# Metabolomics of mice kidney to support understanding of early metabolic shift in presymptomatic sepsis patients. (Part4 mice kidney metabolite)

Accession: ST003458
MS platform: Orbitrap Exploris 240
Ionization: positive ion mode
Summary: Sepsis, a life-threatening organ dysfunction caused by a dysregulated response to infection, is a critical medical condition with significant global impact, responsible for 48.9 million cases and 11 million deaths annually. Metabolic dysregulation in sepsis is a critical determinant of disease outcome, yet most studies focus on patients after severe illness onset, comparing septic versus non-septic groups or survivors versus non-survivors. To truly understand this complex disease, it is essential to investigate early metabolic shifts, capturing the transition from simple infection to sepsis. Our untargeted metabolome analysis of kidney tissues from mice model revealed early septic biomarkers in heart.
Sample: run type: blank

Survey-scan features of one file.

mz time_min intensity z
176.972 1.37 2.7e5 -
85.028 1.38 3.3e5 -
418.811 1.38 1.3e5 -
72.961 1.38 1.1e5 -
381.800 1.38 8.6e4 -
146.937 1.38 7.9e4 -
68.130 1.39 2.8e5 -
66.115 1.39 2.0e5 -
68.129 1.39 1.5e5 -
116.962 1.39 1.4e5 -
159.946 1.39 1.4e5 -
400.800 1.39 1.4e5 -
121.954 1.39 1.2e5 -
318.792 1.39 1.1e5 -
193.151 1.40 1.9e5 -
479.850 1.40 7.6e4 -
73.969 1.41 4.0e5 -
72.937 1.41 8.4e4 -
203.086 1.42 2.5e5 -
313.310 1.42 2.1e5 -
118.943 1.42 1.7e5 -
145.134 1.42 6.6e4 -
257.248 1.44 1.5e5 -
158.962 1.44 7.2e4 -
346.009 1.46 2.7e4 -
252.144 1.47 1.2e5 -
113.060 1.52 1.7e5 -
677.335 1.52 3.0e4 -
98.980 1.53 3.1e4 -
81.954 1.54 5.9e4 -
252.144 1.56 2.7e5 -
177.956 1.56 2.4e5 -
163.940 1.56 2.2e5 -
480.836 1.56 1.9e5 1
134.961 1.56 1.6e5 -
484.828 1.56 1.5e5 1
463.809 1.56 1.5e5 -
470.812 1.56 1.3e5 -
460.830 1.56 1.1e5 -
252.897 1.56 9.6e4 -
112.050 1.56 9.4e4 -
481.819 1.56 8.1e4 -
181.951 1.56 7.7e4 -
485.811 1.56 7.5e4 -
322.879 1.56 7.4e4 -
467.802 1.56 7.4e4 -
363.790 1.56 7.2e4 -
488.822 1.56 7.0e4 -
96.982 1.56 7.0e4 -
505.831 1.56 6.7e4 -
180.967 1.56 6.6e4 -
164.948 1.56 6.4e4 -
175.988 1.56 6.1e4 -
445.798 1.56 5.7e4 -
461.830 1.56 5.5e4 -
281.876 1.56 5.3e4 -
279.884 1.56 4.7e4 -
478.840 1.56 4.7e4 -
309.870 1.56 4.5e4 -
389.808 1.56 4.4e4 -
294.884 1.56 4.0e4 -
158.977 1.56 4.0e4 -
461.813 1.56 3.7e4 -
471.796 1.56 3.5e4 -
466.819 1.56 3.4e4 -
465.807 1.56 3.2e4 -
160.961 1.56 3.1e4 -
408.788 1.56 3.0e4 -
439.785 1.56 2.6e4 -
489.806 1.56 2.5e4 -
172.992 1.57 1.6e5 -
90.971 1.57 1.3e5 -
154.982 1.57 4.2e4 -
94.065 1.57 4.2e4 -
144.997 1.57 3.9e4 -
487.838 1.57 2.5e4 -
172.008 1.57 2.5e4 -
103.050 1.58 4.9e4 -
84.044 1.60 3.9e5 -
365.106 1.62 2.6e4 -
80.049 1.65 3.6e5 -
139.965 1.69 2.8e4 -
161.096 1.73 2.6e4 -
88.968 1.81 3.1e4 -
192.972 1.82 2.4e4 -
295.892 1.84 4.1e4 -
254.139 1.85 4.2e4 -
258.902 1.85 2.7e4 -
322.916 1.86 3.8e4 -
114.066 1.87 1.4e5 -
159.013 1.87 1.2e5 -
431.819 1.87 1.0e5 -
149.961 1.87 4.0e4 -
167.091 1.88 2.9e5 1
126.055 1.88 4.4e4 -
429.824 1.88 3.3e4 -
113.060 1.90 1.7e5 -
75.044 1.90 4.5e4 -
149.081 1.90 3.3e4 -
119.070 1.90 2.9e4 -
178.123 1.90 2.4e4 -
132.958 1.91 2.6e5 -
225.126 1.91 4.2e4 -
163.977 1.91 2.9e4 -
93.055 1.92 2.4e4 -
241.216 1.93 3.1e4 -
189.073 1.97 1.8e5 -
114.066 1.97 1.2e5 -
195.088 1.98 2.5e4 -
150.969 1.99 1.7e5 -
104.963 2.04 8.3e4 -
114.091 2.07 2.3e5 -
146.118 2.13 1.6e5 -
159.969 2.23 1.5e5 -
113.964 2.23 1.1e5 -
200.972 2.23 2.7e4 -
120.982 2.23 2.6e4 -
131.975 2.24 3.0e4 -
185.185 2.26 7.2e4 -
177.972 2.44 2.9e4 -
306.895 2.49 2.4e4 -
192.159 2.51 3.2e4 -
119.959 2.52 1.1e5 -
152.107 2.52 3.4e4 -
113.060 2.61 1.6e5 -
107.974 2.77 5.5e4 -
97.966 2.77 3.9e4 -
114.066 2.83 1.2e5 -
192.159 2.93 5.1e4 -
113.060 2.99 1.6e5 -
283.900 3.03 2.7e4 -
73.969 3.07 2.4e5 -
136.986 3.08 4.9e4 -
90.948 3.11 8.0e4 -
136.953 3.11 6.9e4 -
336.803 3.19 5.3e4 -
133.974 3.29 2.8e4 -
113.060 3.35 1.7e5 -
139.965 3.35 3.2e4 -
481.725 3.43 3.9e4 -
73.969 3.46 2.5e5 -
235.894 3.49 2.5e4 -
119.959 3.52 1.2e5 -
266.873 3.52 3.1e4 -
280.905 3.52 3.1e4 -
276.873 3.54 2.9e4 -
137.970 3.55 8.2e4 -
246.862 3.55 5.2e4 -
87.968 3.56 5.3e4 -
261.894 3.67 3.3e4 -
265.889 3.72 5.0e4 -
134.961 3.75 7.4e4 -
114.091 3.76 2.3e5 -
314.850 3.86 2.6e4 -
464.723 3.87 5.5e4 -
119.086 3.90 3.0e4 -
258.251 3.95 3.2e4 -
73.969 3.97 2.4e5 -
80.049 4.00 4.2e5 -
221.113 4.00 3.0e4 -
73.969 4.01 3.1e5 -
119.959 4.01 1.2e5 -
359.041 4.01 7.5e4 -
360.025 4.01 7.1e4 -
487.944 4.01 5.1e4 -
532.317 4.02 1.1e5 2
618.548 4.02 1.0e5 1
483.172 4.02 6.0e4 1
283.093 4.02 5.5e4 -
75.969 4.02 5.2e4 -
240.095 4.02 4.7e4 -
673.475 4.02 4.5e4 -
578.323 4.02 4.3e4 -
718.473 4.02 4.3e4 -
308.249 4.02 4.1e4 -
159.946 4.02 4.0e4 -
695.456 4.02 3.1e4 -
405.022 4.02 2.9e4 -
434.780 4.02 2.6e4 -
583.097 4.02 2.5e4 -
477.391 4.03 2.8e5 -
478.398 4.03 1.7e5 1
337.241 4.03 1.6e5 1
383.247 4.03 1.4e5 1
164.147 4.03 1.3e5 -
382.239 4.03 1.1e5 -
476.384 4.03 1.0e5 -
813.625 4.03 8.7e4 1
287.087 4.03 8.2e4 -
143.162 4.03 7.8e4 -
531.815 4.03 7.4e4 -
531.315 4.03 5.9e4 -
504.855 4.03 5.5e4 2
617.542 4.03 5.4e4 -
812.619 4.03 5.3e4 -
259.092 4.03 4.8e4 -
336.235 4.03 4.8e4 -
504.352 4.03 4.6e4 -
260.100 4.03 4.6e4 -
515.844 4.03 4.0e4 2
